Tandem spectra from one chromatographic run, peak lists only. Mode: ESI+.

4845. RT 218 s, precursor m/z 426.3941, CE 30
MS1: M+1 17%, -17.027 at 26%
88.1120 100
95.0856 38
102.1270 40
184.0733 40
385.7365 38

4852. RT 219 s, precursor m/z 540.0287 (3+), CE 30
202.1071 33
334.7274 49
335.2290 24
375.7652 21
476.3179 30
540.0286 100
585.3731 32
717.9624 20
718.4596 19
868.5508 20

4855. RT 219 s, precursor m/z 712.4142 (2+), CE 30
159.0656 10
184.0731 100
202.1077 16
216.1225 50
298.2003 11
360.1646 25
529.3488 13
605.3539 17
653.3415 15
712.4144 45

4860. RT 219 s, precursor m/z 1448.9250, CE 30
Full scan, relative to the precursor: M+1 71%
166.1591 11
202.1074 9
216.1226 19
285.1812 10
298.2010 10
385.2699 12
467.3490 9
499.3035 10
782.4800 9
1448.9255 100

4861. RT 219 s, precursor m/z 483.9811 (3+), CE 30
202.1073 82
216.1225 100
284.1851 28
284.6858 35
334.7274 56
391.7442 30
412.2707 33
483.9813 78
585.3723 37
699.4049 34

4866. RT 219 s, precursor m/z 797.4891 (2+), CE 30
184.0729 100
184.1700 14
185.0777 7
202.1079 13
285.1828 10
360.1670 17
476.3177 7
485.2819 9
517.3613 7
797.4863 43

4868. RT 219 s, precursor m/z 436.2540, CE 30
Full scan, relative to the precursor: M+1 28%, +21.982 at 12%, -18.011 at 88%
53.6825 87
62.1804 76
67.6805 83
75.3049 80
77.6489 82
99.0444 100
147.6165 86

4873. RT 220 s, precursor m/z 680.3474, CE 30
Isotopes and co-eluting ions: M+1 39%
102.0917 3
166.1581 4
184.0521 5
184.0730 100
185.0764 4
525.1825 8
581.2445 30
582.2430 4
605.5541 3
637.3082 19

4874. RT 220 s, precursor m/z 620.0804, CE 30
84.0807 3
123.1165 5
184.0730 100
202.1071 5
620.0839 3

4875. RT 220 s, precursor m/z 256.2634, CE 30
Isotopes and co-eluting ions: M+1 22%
84.0700 7
193.1226 10
202.1119 9
221.1183 8
256.2638 100

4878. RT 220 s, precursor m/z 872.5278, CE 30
184.0732 100
185.0764 4
872.5355 5

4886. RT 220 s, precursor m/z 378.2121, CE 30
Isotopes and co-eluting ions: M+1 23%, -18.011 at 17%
55.0540 51
59.0491 48
71.0490 63
75.0137 46
97.0652 100
99.0439 76
113.0595 73
123.0814 47
160.1171 43
184.0740 58

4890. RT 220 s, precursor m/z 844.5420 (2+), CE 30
166.1591 25
184.0731 100
202.1074 27
216.1231 32
285.1813 13
298.2014 27
312.7142 16
341.2426 14
423.3226 14
844.5417 85

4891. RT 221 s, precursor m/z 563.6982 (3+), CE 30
202.1076 57
216.1228 62
284.6837 22
312.7146 59
341.2434 23
485.2870 25
491.9891 21
492.3258 27
541.3505 22
563.6979 100

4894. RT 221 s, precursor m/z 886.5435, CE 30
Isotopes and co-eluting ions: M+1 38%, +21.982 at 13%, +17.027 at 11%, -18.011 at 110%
184.0731 100
185.0759 4

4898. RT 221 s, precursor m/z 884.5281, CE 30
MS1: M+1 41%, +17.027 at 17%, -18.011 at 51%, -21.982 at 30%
184.0732 100

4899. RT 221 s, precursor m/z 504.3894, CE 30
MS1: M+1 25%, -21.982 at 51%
59.0602 100
69.0695 77
72.0109 72
88.1120 100
91.1087 73
101.1374 71

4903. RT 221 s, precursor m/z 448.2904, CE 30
88.1121 100
95.0856 50
113.0601 45
137.0960 35
151.0767 28
184.0738 30
359.6794 28

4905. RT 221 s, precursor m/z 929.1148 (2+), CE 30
166.1592 12
184.0729 40
184.1690 26
202.1075 9
341.2440 19
423.3222 10
759.4924 11
778.5195 9
929.1151 100
1434.9188 9

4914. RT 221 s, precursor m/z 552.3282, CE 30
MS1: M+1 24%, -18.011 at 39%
65.9917 19
88.1119 41
109.1017 29
353.8057 19
411.3065 100

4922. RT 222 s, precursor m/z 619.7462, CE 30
123.1168 4
184.0732 100
202.1071 4

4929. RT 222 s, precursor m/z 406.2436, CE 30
88.1118 62
96.8550 38
102.0921 48
123.1166 62
184.0742 100
193.1389 50

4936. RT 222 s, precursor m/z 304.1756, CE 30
59.8690 78
67.2012 70
82.6089 70
83.2569 67
91.8339 73
117.0736 71
127.0753 79
251.4602 100

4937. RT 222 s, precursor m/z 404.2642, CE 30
60.0809 68
60.8935 76
88.1119 100
99.1095 68
141.9476 73
178.0128 84
363.1638 77

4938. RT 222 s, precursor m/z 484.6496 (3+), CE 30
202.1069 76
216.1232 100
284.1847 40
284.6841 32
285.1841 78
334.7267 39
335.2297 53
412.6084 53
484.6512 41
576.8727 40

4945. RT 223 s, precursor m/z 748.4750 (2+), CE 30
184.0732 100
748.4676 9

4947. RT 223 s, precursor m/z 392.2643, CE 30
88.1130 59
95.9331 25
97.0648 32
149.0232 100
150.0272 52
274.7208 26
371.2499 27
371.3056 30

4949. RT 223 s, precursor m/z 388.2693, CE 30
67.9923 28
88.1120 100
143.1520 31
230.0490 31

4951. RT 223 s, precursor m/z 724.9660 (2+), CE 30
184.0731 15
184.1694 19
202.1072 16
216.1228 48
476.3169 16
517.3560 14
617.9059 19
618.4073 12
724.9664 100
1151.7299 13

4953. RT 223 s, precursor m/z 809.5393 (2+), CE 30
184.0731 14
184.1694 33
385.2702 12
517.3555 11
617.9062 14
658.9458 21
659.4464 14
809.5396 100
1151.7261 13
1434.9084 13

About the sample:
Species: Caenorhabditis elegans
MS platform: Thermo Orbitrap ID-X Tribrid
Study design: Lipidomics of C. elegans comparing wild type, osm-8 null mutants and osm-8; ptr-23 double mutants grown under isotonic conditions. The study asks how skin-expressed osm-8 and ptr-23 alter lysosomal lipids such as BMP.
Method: positive mode lipidomics, C18
Material: whole worms (day 1 adults)
Genotype: osm-8(dr170) mutant
Medium: NGM plates with OP50, 51 mM NaCl
Time: day 1 adult
Title: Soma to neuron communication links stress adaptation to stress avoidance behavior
